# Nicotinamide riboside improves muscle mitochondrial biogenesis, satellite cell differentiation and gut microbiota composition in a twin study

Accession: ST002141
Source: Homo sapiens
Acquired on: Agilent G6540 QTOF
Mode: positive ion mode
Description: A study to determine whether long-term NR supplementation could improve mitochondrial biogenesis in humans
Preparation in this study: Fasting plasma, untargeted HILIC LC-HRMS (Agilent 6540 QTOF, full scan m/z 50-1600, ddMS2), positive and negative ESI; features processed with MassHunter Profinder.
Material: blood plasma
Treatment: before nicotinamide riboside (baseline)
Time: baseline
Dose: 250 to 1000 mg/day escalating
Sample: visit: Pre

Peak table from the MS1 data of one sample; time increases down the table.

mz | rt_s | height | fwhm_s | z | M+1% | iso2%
408.328 | 66 | 8.0e2 | 4 | - | - | -
340.350 | 66 | 7.3e2 | 14 | - | - | -
586.270 | 66 | 6.9e2 | 13 | - | - | -
200.165 | 66 | 6.1e2 | 11 | - | - | -
1178.773 | 66 | 5.7e2 | 2 | - | - | -
371.196 | 67 | 1.2e3 | 4 | - | - | -
312.328 | 67 | 1.0e3 | 4 | - | - | -
363.311 | 67 | 7.4e2 | 29 | - | - | -
659.507 | 67 | 7.1e2 | 10 | - | - | -
566.427 | 67 | 6.8e2 | 4 | - | - | -
829.677 | 67 | 6.5e2 | 7 | - | - | -
800.409 | 67 | 6.0e2 | 7 | - | - | -
953.550 | 67 | 5.9e2 | 3 | - | - | -
370.249 | 67 | 5.2e2 | 4 | - | - | -
271.200 | 67 | 4.7e2 | 4 | - | - | -
72.044 | 67 | 4.1e2 | 5 | - | - | -
921.618 | 67 | 2.5e3 | 4 | 1 | 61 | 28
288.290 | 67 | 2.0e3 | 25 | 1 | 25 | -
472.303 | 67 | 2.0e3 | 4 | 1 | 49 | -
114.091 | 67 | 1.2e3 | 12 | - | - | -
504.241 | 67 | 8.8e2 | 4 | - | - | -
428.382 | 67 | 5.1e2 | 15 | - | - | -
746.565 | 67 | 4.7e2 | 6 | - | - | -
157.169 | 67 | 4.5e2 | 9 | - | - | -
330.228 | 68 | 2.4e3 | 4 | - | - | -
583.378 | 68 | 1.0e3 | 7 | 1 | 41 | -
481.363 | 68 | 9.8e2 | 5 | - | - | -
164.103 | 68 | 8.6e2 | 2 | - | - | -
185.092 | 68 | 8.4e2 | 4 | - | - | -
659.514 | 68 | 5.7e2 | 13 | - | - | -
868.550 | 68 | 5.7e2 | 7 | - | - | -
472.370 | 68 | 4.4e2 | 5 | - | - | -
434.782 | 68 | 1.7e3 | 7 | 2 | 82 | -
312.325 | 68 | 1.2e3 | 15 | - | - | -
588.366 | 68 | 9.7e2 | 2 | - | - | -
245.092 | 68 | 7.3e2 | 4 | - | - | -
587.280 | 68 | 4.5e2 | 2 | - | - | -
272.186 | 69 | 2.6e3 | 4 | - | - | -
645.497 | 69 | 2.0e3 | 5 | 1 | 49 | -
193.141 | 69 | 1.1e3 | 4 | - | - | -
576.371 | 69 | 1.1e3 | 8 | 2 | 52 | -
392.284 | 69 | 5.1e2 | 9 | - | - | -
244.264 | 69 | 4.7e2 | 8 | - | - | -
364.306 | 69 | 4.2e2 | 7 | - | - | -
389.254 | 69 | 4.0e2 | 4 | - | - | -
244.191 | 70 | 1.4e3 | 17 | - | - | -
239.149 | 70 | 7.4e2 | 12 | - | - | -
358.093 | 70 | 7.0e2 | 6 | - | - | -
199.083 | 70 | 6.8e2 | 7 | - | - | -
634.481 | 70 | 6.8e2 | 4 | - | - | -
561.366 | 70 | 5.3e2 | 4 | - | - | -
197.130 | 70 | 4.0e2 | 5 | - | - | -
585.374 | 70 | 2.7e3 | 3 | 1 | 37 | -
100.075 | 70 | 1.7e3 | 3 | - | - | -
74.096 | 70 | 9.9e2 | 6 | - | - | -
301.117 | 70 | 8.2e2 | 9 | - | - | -
608.462 | 70 | 7.7e2 | 4 | - | - | -
572.368 | 70 | 7.5e2 | 5 | - | - | -
145.985 | 70 | 7.0e2 | 8 | - | - | -
466.339 | 70 | 6.3e2 | 4 | - | - | -
633.499 | 70 | 5.7e2 | 4 | - | - | -
746.572 | 70 | 4.9e2 | 7 | - | - | -
211.145 | 70 | 4.2e2 | 6 | - | - | -
316.318 | 70 | 4.0e2 | 6 | - | - | -
550.386 | 71 | 2.0e3 | 4 | 1 | 27 | -
346.259 | 71 | 1.6e3 | 4 | 1 | 21 | -
328.210 | 71 | 7.6e2 | 3 | - | - | -
1194.816 | 71 | 5.8e2 | 15 | - | - | -
109.076 | 71 | 5.2e2 | 8 | - | - | -
688.521 | 71 | 4.6e2 | 8 | - | - | -
429.337 | 71 | 4.6e2 | 4 | - | - | -
346.132 | 71 | 4.2e2 | 5 | - | - | -
141.958 | 71 | 4.0e2 | 10 | - | - | -
103.955 | 71 | 2.2e3 | 17 | - | - | -
619.480 | 71 | 1.9e3 | 5 | - | - | -
105.954 | 71 | 1.2e3 | 15 | - | - | -
142.061 | 71 | 8.8e2 | 2 | - | - | -
356.244 | 71 | 8.7e2 | 2 | - | - | -
116.107 | 71 | 8.1e2 | 3 | - | - | -
100.113 | 71 | 7.1e2 | 7 | - | - | -
237.233 | 71 | 6.4e2 | 27 | - | - | -
538.537 | 71 | 6.3e2 | 10 | - | - | -
111.092 | 71 | 6.2e2 | 4 | - | - | -
172.099 | 71 | 6.1e2 | 3 | - | - | -
604.385 | 71 | 5.9e2 | 8 | - | - | -
230.174 | 71 | 4.8e2 | 8 | - | - | -
676.284 | 72 | 1.1e3 | 3 | - | - | -
537.535 | 72 | 1.0e3 | 18 | - | - | -
311.313 | 72 | 9.8e2 | 15 | - | - | -
606.449 | 72 | 9.8e2 | 4 | - | - | -
299.141 | 72 | 7.4e2 | 6 | - | - | -
607.452 | 72 | 7.3e2 | 2 | - | - | -
789.619 | 72 | 6.6e2 | 9 | - | - | -
538.388 | 72 | 6.1e2 | 4 | - | - | -
342.264 | 72 | 4.7e2 | 10 | - | - | -
176.144 | 72 | 3.9e2 | 2 | - | - | -
566.320 | 73 | 1.0e3 | 4 | - | - | -
402.285 | 73 | 9.0e2 | 4 | - | - | -
617.464 | 73 | 8.3e2 | 5 | - | - | -
285.298 | 73 | 7.4e2 | 20 | - | - | -
